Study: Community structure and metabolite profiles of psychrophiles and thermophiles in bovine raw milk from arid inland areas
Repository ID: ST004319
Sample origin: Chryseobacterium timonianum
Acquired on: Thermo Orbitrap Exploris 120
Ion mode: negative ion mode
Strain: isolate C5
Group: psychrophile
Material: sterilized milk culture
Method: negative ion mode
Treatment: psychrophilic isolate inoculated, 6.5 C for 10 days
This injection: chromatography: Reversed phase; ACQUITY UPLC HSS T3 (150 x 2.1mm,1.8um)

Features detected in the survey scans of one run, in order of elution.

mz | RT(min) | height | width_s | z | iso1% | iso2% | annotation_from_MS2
575.1107 | 5.91 | 2.6e5 | 4 | - | - | - |
371.0667 | 5.93 | 3.3e5 | 3 | 1 | 31 | 17 |
116.9289 | 5.94 | 2.3e6 | 3 | - | - | - |
332.2452 | 5.94 | 5.5e5 | 2 | 1 | 19 | - |
271.2285 | 5.94 | 3.8e5 | 9 | - | - | - | C16H31O3-
703.1355 | 5.94 | 2.6e5 | 3 | 1 | 29 | - |
337.2063 | 5.97 | 9.5e6 | 2 | 1 | 18 | 2 |
134.8950 | 5.97 | 2.4e6 | 10 | - | - | - |
485.3283 | 5.97 | 5.3e5 | 2 | 1 | 41 | - |
531.3343 | 5.97 | 3.3e5 | 2 | 1 | 37 | - |
739.3460 | 5.97 | 7.0e5 | 2 | 1 | 48 | - |
421.2030 | 5.98 | 1.6e6 | 3 | 1 | 29 | 5 | C26H29O5-
367.2035 | 5.98 | 6.3e5 | 3 | 1 | 29 | - | C22H28N2O3 [M-H]-
491.2676 | 5.98 | 3.5e5 | 3 | 1 | 38 | - |
639.1229 | 5.99 | 2.5e5 | 4 | 1 | 22 | - |
439.2138 | 5.99 | 3.4e5 | 3 | 1 | 28 | - |
101.9341 | 6.00 | 2.7e5 | 61 | - | - | - |
438.1095 | 6.01 | 9.2e5 | 37 | - | - | - |
471.2034 | 6.01 | 6.2e5 | 3 | 1 | 31 | - |
439.1054 | 6.01 | 1.5e6 | 38 | 1 | 29 | - |
117.9290 | 6.01 | 2.9e5 | 6 | - | - | - |
498.0763 | 6.02 | 4.5e5 | 45 | - | - | - |
419.2349 | 6.03 | 1.3e6 | 3 | 1 | 30 | - |
482.2308 | 6.03 | 3.5e5 | 3 | 1 | 27 | - |
437.1978 | 6.03 | 2.1e6 | 2 | 1 | 28 | - |
586.3049 | 6.03 | 1.2e6 | 3 | 1 | 37 | 6 | C33H40N5O5-
622.2820 | 6.03 | 2.7e5 | 3 | 1 | 37 | 31 |
339.1671 | 6.05 | 2.5e5 | 2 | 1 | 24 | - |
517.1267 | 6.06 | 1.4e6 | 6 | 1 | 19 | - |
473.2836 | 6.06 | 2.7e6 | 2 | 1 | 31 | 5 |
875.4232 | 6.06 | 5.0e5 | 2 | 1 | 63 | 30 |
297.0479 | 6.06 | 2.7e5 | 3 | - | - | - |
617.1577 | 6.08 | 3.2e5 | 3 | 1 | 26 | - |
381.2324 | 6.08 | 7.3e6 | 2 | 1 | 21 | 3 |
783.3723 | 6.08 | 3.0e5 | 2 | 1 | 54 | 29 |
307.0055 | 6.09 | 2.8e6 | 2 | 1 | 17 | 62 |
499.0727 | 6.09 | 6.7e5 | 45 | - | - | - |
295.2287 | 6.09 | 6.4e5 | 2 | 1 | 20 | - |
466.1247 | 6.09 | 3.6e5 | 35 | - | - | - |
310.9996 | 6.09 | 2.6e5 | 2 | 1 | 16 | - |
